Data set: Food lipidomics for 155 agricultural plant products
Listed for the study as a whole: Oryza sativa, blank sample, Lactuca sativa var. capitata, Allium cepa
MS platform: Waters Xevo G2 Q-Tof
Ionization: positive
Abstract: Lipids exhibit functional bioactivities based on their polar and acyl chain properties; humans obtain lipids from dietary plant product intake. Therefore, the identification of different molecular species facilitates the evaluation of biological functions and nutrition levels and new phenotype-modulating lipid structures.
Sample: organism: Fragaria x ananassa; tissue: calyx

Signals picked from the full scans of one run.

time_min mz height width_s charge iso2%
9.90 545.504 4.2e2 2 - -
9.91 970.871 8.8e2 5 - -
9.91 1501.394 5.5e2 5 1 -
9.91 1318.309 3.7e2 1 - -
9.91 810.793 3.3e2 5 - -
9.91 1131.914 3.2e2 3 - -
9.91 932.863 1.7e3 7 1 -
9.91 871.831 1.3e3 6 1 -
9.91 766.784 8.6e2 1 - -
9.91 1034.917 8.1e2 3 - -
9.91 1050.917 8.0e2 1 - -
9.91 806.788 8.0e2 2 - -
9.91 858.822 6.2e2 2 - -
9.91 1375.287 3.9e2 2 - -
9.92 398.378 1.2e3 2 - -
9.92 170.132 8.3e2 2 - -
9.92 1500.422 7.5e2 4 - -
9.92 1130.930 6.9e2 1 - -
9.92 301.213 6.0e2 3 - -
9.92 1498.424 3.9e2 2 - -
9.92 217.198 3.6e2 3 - -
9.92 1047.905 4.6e2 3 - -
9.92 748.765 4.4e2 3 - -
9.92 545.492 3.6e2 3 - -
9.92 1039.992 3.3e2 3 - -
9.93 870.835 1.6e3 2 - -
9.93 846.802 1.5e3 2 - -
9.93 545.516 3.6e2 3 - -
9.93 621.660 5.2e2 1 - -
9.93 908.841 3.3e2 2 - -
9.94 217.190 5.8e2 2 - -
9.94 912.844 4.3e2 2 - -
9.94 958.869 1.5e3 3 - -
9.94 1050.923 7.1e2 4 - -
9.94 1131.919 5.9e2 5 - -
9.94 898.824 4.7e2 3 - -
9.94 219.178 3.3e2 2 - -
9.95 871.571 1.8e3 12 - -
9.95 871.817 8.3e2 2 - -
9.95 780.759 7.7e2 3 - -
9.95 190.957 7.6e2 13 - -
9.95 1022.884 6.9e2 2 - -
9.95 1035.887 6.9e2 3 - -
9.95 959.892 5.4e2 4 - -
9.95 697.659 4.7e2 2 - -
9.95 873.835 3.4e2 1 - -
9.95 933.885 6.7e2 3 - -
9.96 748.738 6.0e2 1 - -
9.96 863.857 4.9e2 2 - -
9.96 207.161 3.8e2 1 - -
9.96 1034.889 1.0e3 9 - -
9.96 1035.923 6.4e2 1 1 -
9.96 398.394 5.1e2 3 - -
9.96 768.734 4.8e2 1 - -
9.96 847.819 6.2e2 3 1 -
9.96 125.105 4.6e2 10 - -
9.96 536.437 4.2e2 4 - -
9.96 872.843 3.7e2 1 - -
9.96 338.340 3.6e2 7 - -
9.97 780.754 1.1e3 5 - -
9.97 747.753 9.4e2 6 - -
9.97 183.153 4.6e2 3 - -
9.97 884.849 8.2e2 3 - -
9.97 1500.406 7.2e2 2 - -
9.97 782.763 6.7e2 2 - -
9.98 1129.918 1.3e3 9 - -
9.98 787.824 1.0e3 4 1 -
9.98 959.873 6.5e2 3 - -
9.98 111.092 5.5e2 4 - -
9.98 846.789 4.5e2 2 - -
9.98 712.490 3.8e2 5 - -
9.99 894.852 8.1e2 4 - -
9.99 1178.029 7.9e2 4 - -
9.99 729.748 7.1e2 3 - -
9.99 796.774 5.2e2 2 - -
9.99 301.216 8.7e2 3 - -
9.99 1035.885 8.4e2 2 - -
9.99 128.108 6.9e2 3 - -
9.99 860.836 6.5e2 2 - -
9.99 149.024 6.3e2 10 - -
9.99 688.487 5.0e2 6 - -
9.99 781.772 4.5e2 4 - -
9.99 870.841 4.3e2 3 - -
9.99 781.732 4.1e2 3 - -
9.99 1178.062 4.0e2 3 - -
9.99 794.766 3.7e2 3 - -
10.00 872.573 9.2e2 4 - -
10.00 885.830 6.0e2 5 - -
10.00 748.755 5.6e2 2 - -
10.00 147.925 4.3e2 3 - -
10.00 988.935 3.5e2 2 - -
10.00 780.557 3.4e2 2 - -
10.00 169.135 9.2e2 4 - -
10.00 1177.028 9.1e2 5 - -
10.00 1130.931 8.4e2 2 - -
10.00 806.835 7.8e2 3 - -
10.00 1048.908 5.7e2 2 - -
10.00 1500.427 3.3e2 1 - -
10.01 188.958 9.2e2 12 - -
10.01 1051.932 8.1e2 4 - -
10.01 895.842 6.8e2 6 - -
10.01 787.848 5.0e2 1 - -
10.01 139.121 4.1e2 3 - -
10.01 1179.059 3.7e2 4 - -
10.01 155.119 3.2e2 3 - -
10.01 864.849 1.5e3 4 - -
10.01 796.756 7.4e2 2 - -
10.01 766.768 6.3e2 2 - -
10.01 691.712 3.8e2 4 - -
10.02 958.873 7.7e2 1 - -
10.02 886.827 5.3e2 2 - -
10.02 921.870 4.8e2 4 - -
10.02 968.868 4.0e2 3 - -
10.02 1179.013 3.2e2 4 - -
10.02 1130.909 7.6e2 7 - -
10.02 859.824 7.0e2 3 - -
10.02 114.087 3.4e2 4 - -
10.02 545.509 8.3e2 6 - -
10.02 865.842 7.0e2 4 - -
10.02 920.854 3.7e2 2 - -
10.03 865.831 6.7e2 4 - -
10.03 1177.996 6.4e2 3 - -
10.03 546.507 5.2e2 3 - -
10.03 996.903 4.4e2 6 - -
10.03 207.161 4.4e2 2 - -
10.04 1008.898 5.0e2 4 - -
10.04 865.801 4.1e2 5 - -
10.05 170.130 7.1e2 4 - -
10.05 936.876 5.2e2 7 - -
10.05 906.866 4.0e2 7 - -
10.05 996.890 3.8e2 6 - -
10.06 873.826 1.4e3 6 - -
10.06 169.130 8.4e2 4 - -
10.06 961.904 7.0e2 5 - -
10.06 797.769 4.1e2 5 - -
10.07 591.570 1.9e3 6 1 -
10.07 920.869 7.5e2 3 - -
10.07 1130.937 6.0e2 7 - -
10.07 139.124 5.8e2 3 - -
10.07 912.782 4.0e2 6 - -
10.08 958.886 1.2e3 5 1 76
10.08 916.870 8.9e2 6 - -
10.08 919.889 7.2e2 6 - -
10.08 904.870 4.6e2 4 - -
10.08 897.799 4.6e2 5 - -
10.08 1007.928 4.4e2 7 - -
10.08 947.877 4.0e2 5 - -
10.09 895.815 1.3e3 4 1 -
10.09 1034.940 6.8e2 4 - -
10.09 796.770 4.9e2 3 - -
10.09 894.873 4.8e2 4 - -
10.09 427.383 4.5e2 4 - -
10.09 1006.939 7.7e2 5 - -
10.09 1035.913 7.2e2 8 - -
10.10 918.877 1.0e3 6 1 -
10.10 1035.937 8.9e2 6 1 -
10.10 147.934 7.9e2 6 - -
10.10 1059.995 7.8e2 6 - -
10.10 917.862 5.4e2 3 - -
10.10 984.888 5.4e2 3 - -
10.10 1058.995 4.8e2 7 - -
10.10 989.895 3.6e2 5 - -
10.11 149.930 7.7e2 17 - -
10.11 984.907 5.9e2 6 1 45
10.11 183.151 5.0e2 4 - -
10.11 142.124 3.2e2 3 - -
10.14 1190.997 1.3e3 6 1 -
10.14 1000.905 5.4e2 4 - -
10.14 301.217 5.1e2 5 - -
10.14 392.289 3.3e2 12 - -
10.14 338.340 3.2e2 10 - -
10.15 1191.013 1.3e3 6 1 -
10.15 889.790 1.1e3 7 - -
10.16 1002.931 4.9e2 5 1 -
10.16 946.876 4.5e2 9 - -
10.16 589.593 4.0e2 7 - -
10.16 898.889 3.2e2 5 - -
10.17 889.807 1.4e3 6 - -
10.17 391.276 7.4e2 4 - -
10.17 955.896 6.0e2 6 - -
10.17 914.882 4.4e2 4 - -
10.17 905.778 3.5e2 5 - -
10.17 912.868 1.5e3 5 - -
10.17 910.878 5.3e2 5 - -
10.17 956.885 4.9e2 2 - -
10.17 905.763 3.8e2 5 - -
10.17 427.380 3.3e2 4 - -
10.19 1089.924 7.5e2 8 - -
10.19 909.867 5.6e2 7 - -
10.19 747.614 4.2e2 3 - -
10.19 539.487 3.9e2 2 - -
10.19 977.924 3.3e2 3 - -
10.21 301.214 4.3e2 4 - -
10.21 937.864 4.0e2 3 - -
10.21 429.372 3.7e2 2 - -
10.22 1089.952 6.6e2 7 - -
10.22 1063.920 4.5e2 3 - -
10.23 1090.942 1.5e3 4 1 -
10.23 908.861 1.1e3 7 - -
10.23 1051.904 5.3e2 1 - -
